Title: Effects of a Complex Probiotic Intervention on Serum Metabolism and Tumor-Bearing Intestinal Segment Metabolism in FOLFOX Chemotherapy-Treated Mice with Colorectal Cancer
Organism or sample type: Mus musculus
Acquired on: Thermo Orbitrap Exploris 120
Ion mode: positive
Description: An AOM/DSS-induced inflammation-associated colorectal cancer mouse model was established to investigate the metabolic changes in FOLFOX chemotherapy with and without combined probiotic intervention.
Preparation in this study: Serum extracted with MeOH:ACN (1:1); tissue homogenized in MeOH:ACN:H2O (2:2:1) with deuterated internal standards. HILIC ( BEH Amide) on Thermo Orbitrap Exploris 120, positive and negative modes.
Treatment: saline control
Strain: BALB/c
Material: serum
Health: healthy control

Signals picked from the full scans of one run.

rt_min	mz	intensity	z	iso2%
2.50	311.208	6.4e4	-	-
2.50	120.102	6.3e4	-	-
2.51	300.181	1.2e5	-	-
2.52	132.102	2.4e6	1	-
2.52	227.086	1.7e6	-	-
2.52	110.071	4.0e5	-	-
2.52	384.184	1.6e5	-	-
2.52	142.086	1.3e5	-	-
2.52	344.139	1.3e5	-	-
2.52	386.239	1.0e5	-	-
2.52	198.124	7.3e4	-	-
2.52	117.102	6.9e4	-	-
2.52	282.191	5.4e4	-	-
2.53	659.258	2.6e6	1	-
2.53	220.108	2.4e6	1	-
2.53	361.274	2.4e6	-	-
2.53	191.085	1.4e6	1	-
2.53	70.065	1.4e6	1	-
2.53	243.060	1.4e6	-	-
2.53	113.071	9.4e5	1	-
2.53	302.196	7.9e5	1	-
2.53	237.098	7.2e5	-	-
2.53	203.082	6.5e5	-	-
2.53	681.241	6.1e5	-	-
2.53	665.268	5.4e5	-	-
2.53	645.301	5.2e5	1	-
2.53	122.081	4.1e5	-	-
2.53	165.066	3.7e5	-	-
2.53	129.066	3.7e5	-	-
2.53	218.092	3.5e5	-	-
2.53	273.181	3.0e5	-	-
2.53	107.049	2.9e5	-	-
2.53	98.071	2.8e5	-	-
2.53	104.071	2.4e5	-	-
2.53	163.050	2.4e5	-	-
2.53	193.097	2.3e5	-	-
2.53	335.074	2.3e5	-	-
2.53	246.134	2.3e5	-	-
2.53	89.071	2.2e5	-	-
2.53	169.061	2.1e5	-	-
2.53	72.081	1.9e5	-	-
2.53	136.062	1.7e5	-	-
2.53	130.050	1.2e5	-	-
2.53	337.142	1.2e5	-	-
2.53	351.214	1.1e5	-	-
2.53	402.098	1.0e5	-	-
2.53	156.077	9.5e4	-	-
2.53	580.356	9.4e4	-	-
2.53	234.087	9.0e4	-	-
2.53	127.050	8.9e4	-	-
2.53	216.123	8.4e4	-	-
2.53	139.062	8.3e4	-	-
2.53	249.098	8.2e4	-	-
2.53	106.086	8.2e4	-	-
2.53	244.118	8.1e4	-	-
2.53	268.129	7.8e4	-	-
2.53	225.207	7.4e4	-	-
2.53	412.267	7.3e4	-	-
2.53	183.113	7.0e4	-	-
2.53	346.166	6.7e4	-	-
2.53	758.222	6.6e4	-	-
2.53	207.076	6.5e4	-	-
2.53	386.124	5.8e4	-	-
2.53	811.603	5.8e4	-	-
2.53	506.278	5.7e4	-	-
2.53	211.119	5.6e4	-	-
2.53	198.113	5.3e4	-	-
2.53	211.108	5.2e4	-	-
2.53	252.207	5.0e4	-	-
2.54	583.325	2.0e6	1	-
2.54	601.335	1.3e6	-	-
2.54	244.154	5.6e5	-	-
2.54	89.035	4.9e5	-	-
2.54	256.097	3.5e5	1	-
2.54	238.165	2.4e5	-	-
2.54	360.184	2.3e5	-	-
2.54	282.145	1.1e5	-	-
2.54	205.061	1.1e5	-	-
2.54	103.087	8.4e4	-	-
2.54	168.077	6.3e4	-	-
2.54	124.051	5.4e4	-	-
2.56	74.071	1.7e6	-	-
2.56	127.098	5.4e5	-	-
2.56	217.097	4.5e5	-	-
2.56	129.102	2.2e5	-	-
2.56	84.081	1.5e5	-	-
2.56	169.108	6.4e4	-	-
2.56	169.097	5.9e4	-	-
2.56	75.055	5.2e4	-	-
2.57	597.303	2.9e6	1	18
2.57	158.118	2.9e6	-	-
2.57	192.102	1.7e6	1	-
2.57	619.286	9.6e5	1	-
2.57	614.330	6.5e5	-	-
2.57	194.139	2.6e5	-	-
2.57	231.091	1.6e5	-	-
2.58	345.087	1.9e6	1	-
2.58	175.119	8.5e5	-	-
2.58	191.081	6.1e5	1	-
2.58	103.054	3.7e5	-	-
2.58	85.029	2.8e5	-	-
2.58	375.098	2.4e5	-	-
2.58	173.081	2.1e5	-	-
2.58	149.060	2.1e5	-	-
2.58	176.071	2.1e5	-	-
2.58	131.049	1.8e5	-	-
2.58	256.118	1.8e5	-	-
2.58	282.027	1.6e5	-	-
2.58	359.125	1.5e5	-	-
2.58	260.053	1.2e5	-	-
2.58	229.038	1.2e5	-	-
2.58	358.207	1.2e5	-	-
2.58	289.011	1.0e5	-	-
2.58	226.024	9.5e4	-	-
2.58	446.136	7.7e4	-	-
2.59	264.054	3.5e5	-	-
2.59	369.112	3.5e5	-	-
2.59	148.114	3.4e5	-	-
2.59	210.050	2.9e5	-	-
2.59	245.060	2.0e5	-	-
2.59	248.077	1.9e5	-	-
2.59	286.036	1.4e5	-	-
2.59	171.113	1.4e5	-	-
2.59	213.064	1.2e5	-	-
2.59	113.163	1.1e5	-	-
2.59	549.176	1.0e5	-	-
2.59	147.117	8.0e4	-	-
2.59	91.054	5.2e4	-	-
2.60	261.217	3.6e5	-	-
2.60	333.171	1.0e5	-	-
2.60	282.222	5.3e4	-	-
2.61	243.183	2.3e6	1	31
2.61	270.202	1.8e6	1	-
2.61	243.053	4.2e5	-	-
2.61	170.060	3.8e5	-	-
2.61	207.207	2.7e5	-	-
2.61	249.061	2.6e5	-	-
2.61	265.035	1.1e5	-	-
2.61	144.081	6.5e4	-	-
2.61	284.071	5.7e4	-	-
2.63	105.104	7.3e5	1	-
2.63	198.974	4.7e5	-	-
2.63	146.060	3.9e5	-	-
2.63	144.102	3.6e5	-	-
2.63	235.201	3.6e5	-	-
2.63	335.128	1.9e5	1	-
2.63	342.170	1.5e5	-	-
2.63	214.948	1.3e5	-	-
2.63	133.099	1.1e5	-	-
2.63	174.160	1.0e5	-	-
2.63	148.133	8.3e4	-	-
2.63	250.038	8.0e4	-	-
2.63	303.065	8.0e4	-	-
2.63	232.103	7.7e4	-	-
2.63	423.107	6.7e4	-	-
2.63	176.992	6.4e4	-	-
2.63	377.157	6.3e4	-	-
2.63	481.207	6.3e4	-	-
2.64	155.010	3.3e5	-	-
2.64	248.043	1.5e5	-	-
2.64	345.188	1.3e5	-	-
2.64	271.096	1.0e5	-	-
2.64	255.119	9.0e4	-	-
2.64	611.185	8.0e4	-	-
2.64	134.114	6.2e4	-	-
2.64	86.093	6.0e4	-	-
2.64	481.232	5.6e4	-	-
2.64	287.087	5.6e4	-	-
2.64	624.236	5.2e4	-	-
2.65	247.201	3.0e6	1	-
2.65	220.118	1.5e6	1	-
2.65	230.242	1.5e6	1	-
2.65	242.100	3.3e5	-	-
2.65	222.183	2.3e5	-	-
2.65	202.107	1.9e5	-	-
2.65	167.048	1.8e5	-	-
2.65	458.347	1.1e5	-	-
2.65	233.089	9.5e4	-	-
2.65	184.097	7.7e4	-	-
2.65	331.203	6.8e4	-	-
2.66	273.121	2.5e6	1	-
2.66	261.181	1.6e6	-	-
2.66	266.203	1.6e6	1	-
2.66	244.221	1.4e6	1	-
2.66	283.163	9.7e5	-	-
2.66	216.054	4.7e5	-	-
2.66	209.092	4.2e5	1	-
2.66	282.177	2.0e5	-	-
2.66	182.058	1.9e5	-	-
2.66	192.065	1.2e5	-	-
2.66	200.077	1.2e5	-	-
2.66	246.182	7.5e4	-	-
2.66	126.136	7.3e4	-	-
2.67	130.086	2.0e6	-	-
2.67	338.150	3.7e5	1	-
2.67	149.125	2.3e5	-	-
2.67	292.198	2.0e5	-	-
2.67	459.250	2.0e5	1	-
2.67	202.155	1.9e5	-	-
2.67	165.098	1.7e5	-	-
